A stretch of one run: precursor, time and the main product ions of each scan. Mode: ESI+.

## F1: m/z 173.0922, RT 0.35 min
-----
> 56.052, 2768
> 58.067, 1319
> 70.065, 321
> 99.054, 356
> 99.093, 413
> 102.054, 2663
> 127.084, 273
> 131.077, 300
> 145.094, 9438
> 173.089, 9999
-----

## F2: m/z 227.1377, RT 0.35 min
-----
> 69.072, 918
> 102.128, 2885
> 124.921, 3208
> 126.094, 2895
> 139.111, 3620
> 142.931, 9999
> 166.122, 950
> 186.072, 1633
> 186.080, 1130
> 227.138, 6430
-----

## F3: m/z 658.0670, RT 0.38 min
-----
> 112.895, 9999
> 114.893, 4411
> 136.938, 2776
> 268.832, 5439
> 270.827, 5153
> 276.902, 5285
> 292.877, 7508
> 294.874, 4796
> 502.691, 2833
> 598.189, 3088
-----

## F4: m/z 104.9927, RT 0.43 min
-----
> 50.024, 120
> 51.024, 313
> 51.030, 134
> 58.068, 258
> 60.086, 160
> 64.017, 9999
> 77.041, 826
> 104.992, 5449
-----

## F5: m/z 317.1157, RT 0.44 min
-----
> 136.940, 9999
> 137.944, 128
> 166.950, 317
> 196.964, 145
> 218.943, 4626
> 219.946, 126
> 234.917, 2001
> 256.984, 601
> 300.152, 155
> 317.115, 9110
-----

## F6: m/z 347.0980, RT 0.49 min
-----
> 120.966, 9999
> 215.053, 124
> 259.037, 104
> 285.027, 137
> 287.076, 8051
> 303.032, 384
> 329.211, 273
> 347.097, 5688
-----

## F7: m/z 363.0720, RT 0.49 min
-----
> 114.893, 185
> 136.940, 9999
> 258.030, 194
> 302.025, 305
> 303.051, 3127
> 346.014, 1252
> 363.070, 2376
-----

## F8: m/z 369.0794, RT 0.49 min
-----
> 136.942, 325
> 237.031, 352
> 279.010, 754
> 287.072, 610
> 287.122, 624
> 301.144, 619
> 309.063, 511
> 323.009, 440
> 325.004, 368
> 369.078, 9999
-----

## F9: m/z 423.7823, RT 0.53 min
-----
> 323.046, 4348
> 323.129, 5798
> 346.028, 4499
> 347.022, 8258
> 363.053, 7682
> 364.039, 4613
> 364.074, 9999
> 364.098, 4617
> 364.129, 6154
> 371.250, 6989
-----

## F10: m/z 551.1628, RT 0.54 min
-----
> 325.039, 186
> 409.168, 127
> 425.136, 642
> 438.199, 194
> 447.117, 2208
> 453.166, 9999
> 469.154, 163
> 469.178, 112
-----

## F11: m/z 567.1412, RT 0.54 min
-----
> 136.976, 2585
> 180.965, 1594
> 341.026, 685
> 343.035, 696
> 425.137, 3374
> 455.170, 540
> 463.092, 9999
> 469.171, 1103
> 507.128, 1518
> 567.135, 4570
-----

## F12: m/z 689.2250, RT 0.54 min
-----
> 243.057, 549
> 409.160, 1896
> 410.165, 277
> 411.167, 502
> 425.136, 9999
> 437.191, 1175
> 453.166, 1076
> 454.161, 145
> 626.990, 223
> 689.217, 1892
-----

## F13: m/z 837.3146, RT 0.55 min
-----
> 385.049, 1875
> 425.135, 6825
> 437.198, 1048
> 451.138, 6244
> 453.168, 9999
> 454.174, 3466
> 455.170, 4433
> 551.155, 2413
> 777.297, 979
> 837.322, 2290
-----

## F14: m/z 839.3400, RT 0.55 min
-----
> 425.135, 5366
> 451.728, 165
> 453.166, 9999
> 839.338, 1131
-----

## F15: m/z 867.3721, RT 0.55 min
-----
> 451.730, 315
> 453.166, 9999
> 454.056, 214
> 454.250, 197
> 454.395, 355
> 454.724, 111
> 454.882, 1581
> 867.370, 1337
-----

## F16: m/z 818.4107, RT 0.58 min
-----
> 119.085, 967
> 135.079, 250
> 267.123, 233
> 281.138, 609
> 387.180, 3137
> 397.200, 170
> 404.206, 2140
> 415.211, 9999
> 432.237, 5722
> 818.409, 2978
-----

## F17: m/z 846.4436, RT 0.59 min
-----
> 119.085, 1280
> 135.080, 524
> 281.138, 1327
> 295.117, 450
> 397.201, 478
> 413.893, 203
> 415.210, 9999
> 430.865, 123
> 432.236, 5703
> 846.440, 2001
-----

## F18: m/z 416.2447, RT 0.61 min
-----
> 91.055, 220
> 119.085, 9999
> 120.089, 6371
> 133.064, 213
> 135.080, 978
> 136.083, 594
> 281.138, 238
> 282.141, 443
> 296.121, 203
> 398.204, 240
-----

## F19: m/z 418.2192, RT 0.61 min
-----
> 119.085, 3427
> 120.088, 3137
> 121.090, 1019
> 122.094, 219
> 135.082, 272
> 136.083, 304
> 383.307, 215
> 401.195, 392
> 401.286, 220
> 418.217, 9999
-----

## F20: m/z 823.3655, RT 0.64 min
-----
> 409.162, 2353
> 437.193, 9999
> 453.170, 221
> 823.367, 3899
-----

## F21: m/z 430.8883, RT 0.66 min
-----
> 105.069, 304
> 119.085, 795
> 120.089, 253
> 133.064, 9999
> 135.079, 342
> 151.071, 403
> 279.122, 1534
> 297.131, 6860
> 414.199, 1266
> 415.207, 952
-----

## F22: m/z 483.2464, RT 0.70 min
-----
> 69.046, 2420
> 119.085, 1110
> 135.079, 329
> 281.140, 219
> 332.132, 106
> 388.197, 143
> 415.213, 2474
> 434.157, 254
> 466.184, 929
> 483.248, 9999
-----

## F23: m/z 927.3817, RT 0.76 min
-----
> 453.161, 1562
> 455.168, 164
> 512.132, 153
> 513.121, 528
> 513.180, 9999
> 867.358, 4665
> 927.382, 7841
-----

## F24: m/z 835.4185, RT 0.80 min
-----
> 287.146, 189
> 420.214, 347
> 421.218, 9999
> 437.193, 1407
> 453.167, 210
> 835.420, 7133
-----

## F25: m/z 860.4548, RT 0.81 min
-----
> 119.086, 526
> 133.101, 376
> 281.139, 322
> 295.153, 246
> 415.212, 2138
> 429.225, 9999
> 432.238, 1203
> 445.244, 293
> 446.252, 8188
> 474.271, 364
-----

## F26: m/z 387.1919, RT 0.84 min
-----
> 83.049, 406
> 175.014, 2231
> 257.055, 365
> 258.061, 385
> 275.069, 601
> 313.119, 1412
> 314.122, 4831
> 331.130, 6557
> 370.185, 7572
> 387.195, 9999
-----

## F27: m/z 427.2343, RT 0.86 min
-----
> 59.062, 2076
> 119.079, 56
> 119.089, 87
> 133.083, 71
> 284.176, 67
> 365.203, 101
> 383.177, 181
> 409.273, 71
> 410.321, 573
> 427.233, 9999
-----

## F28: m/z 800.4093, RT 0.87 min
-----
> 119.085, 850
> 219.100, 230
> 281.139, 548
> 313.120, 683
> 369.180, 4970
> 386.209, 2956
> 415.211, 9999
> 432.237, 3420
> 449.153, 216
> 800.411, 3667
-----

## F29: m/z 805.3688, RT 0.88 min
-----
> 391.173, 1258
> 421.221, 144
> 437.193, 9999
> 805.367, 4128
-----

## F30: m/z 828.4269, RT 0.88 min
-----
> 119.085, 1116
> 247.132, 192
> 263.128, 944
> 397.200, 8666
> 414.226, 9999
> 415.211, 2176
> 432.237, 1525
> 438.196, 327
> 460.264, 196
> 828.432, 4084
-----

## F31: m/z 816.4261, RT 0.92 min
-----
> 119.085, 798
> 133.065, 729
> 251.128, 4006
> 281.139, 704
> 385.202, 3283
> 401.227, 263
> 402.227, 2286
> 415.208, 9999
> 432.236, 3159
> 816.432, 4333
-----

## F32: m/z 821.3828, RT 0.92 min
-----
> 407.130, 290
> 407.181, 7582
> 423.156, 169
> 437.193, 9999
> 453.165, 3047
> 821.386, 6054
-----

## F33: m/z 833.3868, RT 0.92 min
-----
> 415.211, 104
> 418.230, 139
> 419.183, 9999
> 435.158, 722
> 435.185, 187
> 436.159, 263
> 437.193, 3330
> 773.111, 142
> 773.395, 178
> 833.385, 4816
-----

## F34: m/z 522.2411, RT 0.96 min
-----
> 105.070, 279
> 260.991, 417
> 265.106, 249
> 337.024, 851
> 385.165, 370
> 393.085, 3842
> 449.149, 9999
> 466.177, 263
> 505.220, 2478
> 522.241, 3208
-----

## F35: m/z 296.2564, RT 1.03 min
-----
> 121.028, 297
> 149.023, 9999
> 205.085, 1616
> 279.159, 1954
> 296.256, 549
-----

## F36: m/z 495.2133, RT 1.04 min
-----
> 104.106, 131
> 124.999, 134
> 184.073, 1677
> 185.075, 561
> 435.151, 164
> 435.179, 53
> 437.195, 90
> 477.251, 52
> 477.320, 593
> 495.215, 9999
-----

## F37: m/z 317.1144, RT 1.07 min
-----
> 59.064, 241
> 208.176, 297
> 246.231, 612
> 254.256, 433
> 256.967, 375
> 264.243, 702
> 281.247, 309
> 282.252, 6127
> 300.262, 3447
> 317.114, 9999
-----

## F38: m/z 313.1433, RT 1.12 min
-----
> 91.053, 9506
> 105.026, 366
> 133.070, 435
> 149.022, 9999
> 187.110, 419
> 205.085, 3496
> 239.072, 399
> 295.265, 954
> 296.201, 615
> 313.146, 4799
-----

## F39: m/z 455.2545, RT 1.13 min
-----
> 59.063, 3684
> 438.346, 120
> 455.252, 9999
-----

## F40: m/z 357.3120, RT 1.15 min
-----
> 59.062, 9999
> 228.051, 3365
> 256.967, 6720
> 284.107, 3971
> 338.972, 2051
> 340.169, 6226
> 340.356, 3289
> 341.094, 6231
> 341.115, 2196
> 357.307, 8684
-----

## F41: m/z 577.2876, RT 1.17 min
-----
> 59.061, 467
> 104.106, 242
> 184.074, 487
> 361.284, 460
> 419.191, 248
> 517.676, 482
> 519.323, 9848
> 542.316, 282
> 560.387, 501
> 577.289, 9999
-----

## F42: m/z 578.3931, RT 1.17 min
-----
> 184.073, 3488
> 502.328, 384
> 507.243, 113
> 520.339, 9999
> 531.246, 163
> 566.321, 430
> 578.391, 2025
-----

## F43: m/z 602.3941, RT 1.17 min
-----
> 184.073, 2352
> 526.326, 462
> 544.338, 9999
> 602.392, 1792
-----

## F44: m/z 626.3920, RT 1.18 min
-----
> 104.107, 181
> 184.073, 1411
> 550.330, 678
> 568.340, 9999
> 626.393, 1507
-----

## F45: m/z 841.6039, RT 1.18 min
-----
> 184.071, 496
> 484.258, 175
> 542.322, 763
> 543.324, 1106
> 550.324, 217
> 566.322, 348
> 568.338, 9999
> 590.328, 496
> 591.314, 140
> 841.596, 1555
-----

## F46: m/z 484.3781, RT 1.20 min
-----
> 88.113, 1169
> 89.058, 894
> 133.084, 1808
> 177.111, 842
> 184.072, 863
> 185.076, 808
> 327.204, 2002
> 423.332, 815
> 466.335, 963
> 467.359, 9999
-----

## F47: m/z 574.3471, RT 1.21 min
-----
> 104.107, 263
> 149.021, 552
> 205.084, 294
> 279.158, 1507
> 385.271, 510
> 391.285, 191
> 507.259, 162
> 515.277, 2617
> 542.310, 236
> 574.349, 9999
-----

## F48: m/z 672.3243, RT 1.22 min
-----
> 104.108, 253
> 509.204, 1660
> 531.249, 3034
> 544.357, 236
> 553.240, 203
> 590.320, 9999
> 599.248, 295
> 612.298, 1556
> 655.319, 2524
> 672.325, 8256
-----

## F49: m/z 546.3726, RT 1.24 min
-----
> 86.097, 275
> 104.107, 1316
> 105.111, 508
> 125.000, 405
> 184.073, 9999
> 185.076, 4535
> 186.078, 2952
> 526.333, 225
> 528.337, 4739
> 544.613, 471
-----

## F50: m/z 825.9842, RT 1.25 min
-----
> 483.246, 2252
> 507.249, 1581
> 520.344, 1805
> 542.320, 9999
> 543.328, 1455
> 544.339, 2326
> 566.321, 7543
> 568.340, 1252
> 590.323, 3491
> 825.975, 7284
-----

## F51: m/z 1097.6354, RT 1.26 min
-----
> 520.339, 648
> 542.320, 1311
> 544.335, 1017
> 566.322, 1570
> 590.323, 1093
> 1039.672, 2903
> 1061.645, 833
> 1085.657, 2622
> 1086.673, 510
> 1097.639, 9999
-----

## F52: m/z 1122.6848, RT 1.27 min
-----
> 544.338, 954
> 566.327, 1974
> 568.344, 1888
> 590.318, 1959
> 591.333, 945
> 1064.676, 9999
> 1087.664, 1979
> 1109.661, 3244
> 1110.631, 1085
> 1111.680, 5375
-----

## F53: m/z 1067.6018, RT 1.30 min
-----
> 483.248, 546
> 507.247, 209
> 520.340, 465
> 521.343, 388
> 522.344, 175
> 542.320, 9999
> 544.336, 216
> 545.339, 168
> 566.322, 4126
> 590.325, 537
-----

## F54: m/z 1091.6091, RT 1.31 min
-----
> 507.250, 604
> 520.341, 301
> 521.340, 302
> 531.249, 279
> 542.327, 291
> 544.343, 525
> 545.340, 557
> 566.322, 9999
> 568.343, 303
> 590.321, 5117
-----

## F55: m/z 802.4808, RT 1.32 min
-----
> 184.073, 982
> 483.243, 1689
> 484.243, 567
> 520.334, 5952
> 521.341, 1503
> 542.322, 9999
> 543.323, 2340
> 544.335, 3110
> 545.336, 651
> 566.322, 3286
-----

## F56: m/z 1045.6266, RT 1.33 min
-----
> 184.073, 206
> 502.327, 207
> 520.340, 9999
> 526.335, 138
> 543.325, 116
> 544.340, 5434
> 568.337, 630
> 1045.625, 8246
-----

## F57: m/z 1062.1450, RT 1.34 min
-----
> 483.247, 2425
> 484.250, 830
> 520.339, 2657
> 521.337, 737
> 542.320, 9999
> 543.324, 5902
> 544.338, 934
> 566.314, 338
> 1039.670, 1793
> 1062.130, 7401
-----

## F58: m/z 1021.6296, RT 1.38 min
-----
> 184.073, 172
> 496.340, 1060
> 502.328, 192
> 520.339, 9999
> 544.337, 1521
> 1021.626, 6659
-----

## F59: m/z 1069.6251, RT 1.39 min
-----
> 520.341, 122
> 526.332, 239
> 542.320, 424
> 543.329, 346
> 544.340, 9999
> 566.320, 105
> 567.326, 174
> 568.334, 1355
> 1069.633, 9511
-----

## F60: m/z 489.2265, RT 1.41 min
-----
> 59.063, 1739
> 105.070, 544
> 119.085, 1113
> 120.088, 506
> 135.085, 168
> 281.131, 358
> 415.215, 435
> 416.213, 1279
> 472.277, 2336
> 489.225, 9999
-----

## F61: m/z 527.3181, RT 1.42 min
-----
> 62.062, 295
> 216.063, 208
> 294.231, 270
> 312.241, 380
> 355.281, 945
> 385.272, 1164
> 386.276, 9999
> 468.275, 546
> 509.284, 7156
> 525.624, 368
-----

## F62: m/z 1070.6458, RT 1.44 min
-----
> 520.345, 166
> 542.318, 521
> 543.324, 156
> 544.338, 2074
> 545.341, 1660
> 566.321, 141
> 567.311, 91
> 568.338, 713
> 569.341, 841
> 1070.642, 9999
-----

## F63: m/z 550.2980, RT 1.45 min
-----
> 104.108, 1002
> 119.087, 1044
> 184.072, 1374
> 409.258, 1387
> 489.249, 1075
> 491.277, 9999
> 507.247, 6984
> 533.251, 1867
> 533.279, 1536
> 533.302, 1371
-----

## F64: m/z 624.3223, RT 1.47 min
-----
> 184.073, 1244
> 461.202, 2278
> 483.250, 3310
> 496.333, 656
> 503.185, 1920
> 542.320, 9999
> 562.225, 1033
> 564.307, 1467
> 568.340, 1781
> 624.325, 9691
-----

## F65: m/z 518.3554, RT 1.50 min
-----
> 86.098, 263
> 104.107, 1033
> 146.981, 1525
> 257.248, 109
> 313.274, 2275
> 335.256, 104
> 415.221, 211
> 459.248, 9999
> 516.673, 258
-----

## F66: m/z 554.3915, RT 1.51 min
-----
> 104.107, 253
> 184.073, 2181
> 478.329, 854
> 494.760, 110
> 496.339, 9999
> 554.393, 1527
-----

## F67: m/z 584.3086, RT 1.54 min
-----
> 104.107, 359
> 184.072, 964
> 185.074, 203
> 421.230, 498
> 479.339, 363
> 496.339, 2267
> 497.342, 9779
> 524.325, 419
> 525.236, 1319
> 584.308, 9999
-----

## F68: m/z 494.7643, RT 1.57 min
-----
> 104.112, 1413
> 165.032, 1334
> 184.074, 9999
> 229.002, 2358
> 229.012, 1572
> 417.233, 2123
> 431.183, 2157
> 476.302, 756
> 476.330, 2268
> 478.328, 1515
-----

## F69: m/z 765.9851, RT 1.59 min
-----
> 104.107, 202
> 459.249, 2035
> 460.255, 186
> 518.322, 9999
> 519.327, 1043
> 765.982, 2983
-----

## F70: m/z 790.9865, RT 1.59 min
-----
> 104.107, 312
> 459.248, 2049
> 460.254, 339
> 509.262, 1136
> 518.321, 9999
> 519.322, 652
> 519.342, 268
> 568.339, 5141
> 591.366, 1078
> 790.997, 4209
-----

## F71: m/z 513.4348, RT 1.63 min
-----
> 89.060, 1671
> 133.085, 2831
> 134.089, 855
> 177.111, 1415
> 178.115, 592
> 221.139, 370
> 283.172, 341
> 327.201, 8809
> 328.204, 9999
> 496.393, 3513
-----

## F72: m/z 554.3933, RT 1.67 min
-----
> 104.107, 313
> 184.073, 1296
> 478.329, 920
> 496.338, 9999
> 554.392, 1405
-----

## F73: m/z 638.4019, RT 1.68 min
-----
> 184.072, 1926
> 478.246, 180
> 496.342, 1207
> 518.332, 106
> 534.285, 773
> 578.323, 315
> 580.346, 131
> 580.374, 228
> 620.403, 97
> 638.398, 9999
-----

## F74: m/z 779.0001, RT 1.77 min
-----
> 459.239, 1071
> 459.256, 1175
> 485.262, 2070
> 518.322, 9999
> 519.329, 865
> 544.340, 7060
> 545.350, 760
> 617.177, 1476
> 719.297, 544
> 738.161, 1063
-----

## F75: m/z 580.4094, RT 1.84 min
-----
> 104.106, 227
> 184.072, 1009
> 301.140, 112
> 302.143, 114
> 504.344, 709
> 522.354, 9999
> 580.408, 1614
-----

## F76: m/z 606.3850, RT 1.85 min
-----
> 104.105, 54
> 184.072, 2715
> 301.142, 79
> 311.294, 53
> 523.355, 82
> 530.365, 169
> 548.368, 4094
> 606.376, 9999
-----

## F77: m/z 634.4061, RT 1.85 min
-----
> 184.073, 1451
> 522.374, 185
> 537.439, 226
> 544.338, 201
> 554.466, 842
> 572.172, 203
> 575.286, 102
> 617.175, 1799
> 617.429, 246
> 634.401, 9999
-----

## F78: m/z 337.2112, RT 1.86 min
-----
> 59.063, 9999
> 89.061, 1072
> 133.087, 558
> 151.096, 4877
> 152.100, 1749
> 170.990, 674
> 319.192, 2453
> 319.303, 337
> 320.287, 2424
> 337.215, 6264
-----

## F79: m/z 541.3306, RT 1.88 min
-----
> 104.109, 769
> 163.109, 339
> 184.074, 800
> 185.076, 213
> 219.173, 932
> 482.369, 378
> 483.361, 2734
> 504.346, 516
> 523.354, 1021
> 541.334, 9999
-----

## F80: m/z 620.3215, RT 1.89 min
-----
> 104.106, 821
> 184.073, 7427
> 321.213, 568
> 341.269, 672
> 457.195, 721
> 504.260, 480
> 504.280, 502
> 560.303, 1925
> 560.317, 620
> 620.313, 9999
-----

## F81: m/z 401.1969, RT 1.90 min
-----
> 59.061, 100
> 85.035, 57
> 89.115, 73
> 281.165, 77
> 319.197, 1612
> 341.187, 886
> 341.209, 170
> 341.247, 57
> 360.212, 204
> 401.199, 9999
-----

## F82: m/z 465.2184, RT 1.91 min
-----
> 197.071, 745
> 220.123, 2627
> 225.067, 818
> 235.148, 9999
> 237.162, 3042
> 281.107, 1326
> 299.118, 974
> 313.137, 925
> 331.145, 5995
> 465.221, 4504
-----

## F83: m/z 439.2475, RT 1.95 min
-----
> 133.062, 369
> 135.081, 851
> 161.132, 428
> 207.097, 671
> 263.127, 627
> 319.192, 9413
> 320.202, 478
> 379.216, 1770
> 422.350, 532
> 439.248, 9999
-----

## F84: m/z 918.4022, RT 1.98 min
-----
> 504.340, 479
> 510.357, 976
> 532.342, 467
> 594.173, 360
> 616.199, 174
> 638.155, 5190
> 656.161, 449
> 656.181, 344
> 856.565, 182
> 918.404, 9999
-----

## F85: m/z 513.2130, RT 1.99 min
-----
> 104.107, 317
> 184.073, 880
> 185.076, 644
> 186.078, 692
> 187.080, 225
> 250.983, 156
> 457.151, 9999
> 495.352, 944
> 510.352, 226
> 513.212, 4183
-----

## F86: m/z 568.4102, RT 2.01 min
-----
> 104.107, 244
> 184.072, 1159
> 492.344, 748
> 510.354, 9999
> 568.406, 1492
-----

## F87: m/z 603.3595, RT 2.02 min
-----
> 101.110, 797
> 184.072, 732
> 301.141, 1551
> 325.210, 4816
> 325.359, 1744
> 532.341, 1556
> 545.344, 3086
> 547.350, 1105
> 547.375, 960
> 603.352, 9999
-----

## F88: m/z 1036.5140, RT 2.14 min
-----
> 119.085, 303
> 263.126, 163
> 307.118, 182
> 397.198, 558
> 411.180, 320
> 489.217, 125
> 531.273, 9999
> 547.269, 354
> 548.298, 5712
> 1036.509, 5024
-----

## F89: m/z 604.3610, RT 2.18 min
-----
> 74.098, 1082
> 119.084, 101
> 146.983, 89
> 341.302, 93
> 487.274, 357
> 524.457, 80
> 531.273, 412
> 545.308, 94
> 546.351, 1050
> 604.363, 9999
-----

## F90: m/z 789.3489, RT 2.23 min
-----
> 184.072, 111
> 301.141, 1639
> 301.209, 208
> 455.137, 1236
> 477.117, 167
> 511.198, 9999
> 546.356, 225
> 547.375, 122
> 729.408, 116
> 789.350, 9735
-----

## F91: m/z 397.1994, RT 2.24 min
-----
> 119.085, 1673
> 270.237, 438
> 288.239, 409
> 295.195, 3003
> 296.196, 9999
> 314.209, 752
> 315.168, 659
> 356.221, 1830
> 380.284, 478
> 397.201, 5434
-----

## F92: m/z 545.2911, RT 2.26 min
-----
> 59.063, 571
> 104.108, 445
> 184.072, 997
> 185.074, 232
> 485.255, 714
> 486.264, 2723
> 487.237, 1026
> 487.278, 746
> 527.325, 353
> 545.291, 9999
-----

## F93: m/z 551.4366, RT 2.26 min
-----
> 119.087, 1582
> 120.091, 971
> 133.065, 484
> 184.071, 1035
> 238.169, 416
> 295.194, 9999
> 309.132, 413
> 400.211, 632
> 413.187, 465
> 534.287, 9652
-----

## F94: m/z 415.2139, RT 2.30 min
-----
> 98.975, 121
> 119.085, 1633
> 135.080, 217
> 295.194, 9999
> 296.188, 256
> 313.207, 581
> 355.218, 2827
> 373.236, 417
> 415.212, 1858
-----

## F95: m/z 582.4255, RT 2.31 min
-----
> 104.107, 210
> 184.073, 1302
> 506.363, 817
> 524.370, 9999
> 582.424, 1387
-----

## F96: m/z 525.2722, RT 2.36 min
-----
> 104.107, 2372
> 105.111, 1094
> 125.000, 895
> 184.073, 7104
> 185.076, 4111
> 258.110, 573
> 342.309, 1368
> 448.290, 661
> 507.364, 9999
> 523.704, 1041
-----

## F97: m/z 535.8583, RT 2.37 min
-----
> 104.109, 1147
> 184.073, 2201
> 487.278, 3281
> 488.282, 2385
> 506.363, 1003
> 507.362, 422
> 524.370, 9999
> 525.372, 8456
> 526.379, 710
> 535.858, 3300
-----

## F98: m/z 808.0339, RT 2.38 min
-----
> 104.106, 163
> 487.278, 1815
> 488.279, 229
> 546.353, 9999
> 547.355, 1086
> 808.037, 2754
-----

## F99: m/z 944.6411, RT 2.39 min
-----
> 104.106, 365
> 487.283, 436
> 546.351, 4206
> 547.347, 498
> 547.372, 483
> 816.036, 359
> 816.511, 1731
> 817.005, 334
> 817.044, 514
> 944.635, 9999
-----

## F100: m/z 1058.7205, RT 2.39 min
-----
> 487.280, 154
> 524.372, 1963
> 525.377, 233
> 546.355, 1023
> 547.351, 101
> 627.467, 100
> 1047.736, 9999
> 1048.739, 2181
> 1058.722, 6489
-----

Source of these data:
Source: Mus musculus
Time: 16 weeks of age
Strain: C57BL/6
Material: plasma
Treatment: high-fat diet plus streptozotocin
Project: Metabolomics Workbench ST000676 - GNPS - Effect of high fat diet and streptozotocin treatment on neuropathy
